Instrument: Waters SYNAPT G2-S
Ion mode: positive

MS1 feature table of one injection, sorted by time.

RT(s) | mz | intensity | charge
833 | 424.777 | 2.8e3 | -
833 | 143.997 | 2.1e3 | -
833 | 412.303 | 1.9e3 | -
833 | 288.922 | 1.6e3 | -
833 | 165.991 | 1.4e3 | -
833 | 197.917 | 1.3e3 | -
833 | 392.156 | 1.2e3 | -
834 | 848.555 | 1.9e3 | -
834 | 232.928 | 1.6e3 | -
834 | 787.603 | 1.5e3 | -
834 | 282.904 | 1.4e3 | -
834 | 344.875 | 1.3e3 | -
834 | 187.003 | 1.1e3 | -
834 | 204.889 | 1.1e3 | -
834 | 350.891 | 1.1e3 | -
834 | 295.194 | 1.0e3 | -
835 | 828.550 | 8.4e3 | 1
835 | 807.595 | 4.2e3 | -
835 | 140.068 | 1.6e3 | -
836 | 808.578 | 3.5e3 | -
836 | 639.495 | 2.1e3 | -
837 | 858.593 | 2.4e3 | -
838 | 1168.456 | 4.2e3 | -
847 | 274.091 | 6.3e3 | -
848 | 366.139 | 6.4e3 | -
857 | 140.068 | 1.6e3 | -
859 | 220.919 | 1.2e3 | -
860 | 238.929 | 7.1e2 | -
861 | 217.105 | 6.9e2 | -
863 | 229.141 | 1.3e3 | -
863 | 145.035 | 8.2e2 | -
864 | 357.146 | 7.6e2 | -
864 | 101.951 | 5.5e2 | -
865 | 172.957 | 9.7e2 | -
865 | 263.888 | 9.0e2 | -
865 | 102.013 | 6.7e2 | -
866 | 237.863 | 8.5e2 | -
868 | 129.953 | 6.3e2 | -
868 | 295.852 | 5.2e2 | -
869 | 249.157 | 1.5e3 | -
869 | 283.826 | 7.0e2 | -
872 | 131.930 | 3.4e3 | -
872 | 133.928 | 1.6e3 | -
872 | 293.855 | 1.4e3 | -
872 | 111.978 | 6.4e2 | -
872 | 154.990 | 6.4e2 | -
872 | 137.988 | 6.1e2 | -
873 | 255.831 | 7.9e2 | -
873 | 285.823 | 6.5e2 | -
873 | 265.859 | 6.3e2 | -
875 | 414.269 | 5.7e2 | -
879 | 275.889 | 5.7e2 | -
879 | 237.865 | 5.3e2 | -
879 | 195.913 | 5.1e2 | -
882 | 208.943 | 1.2e3 | -
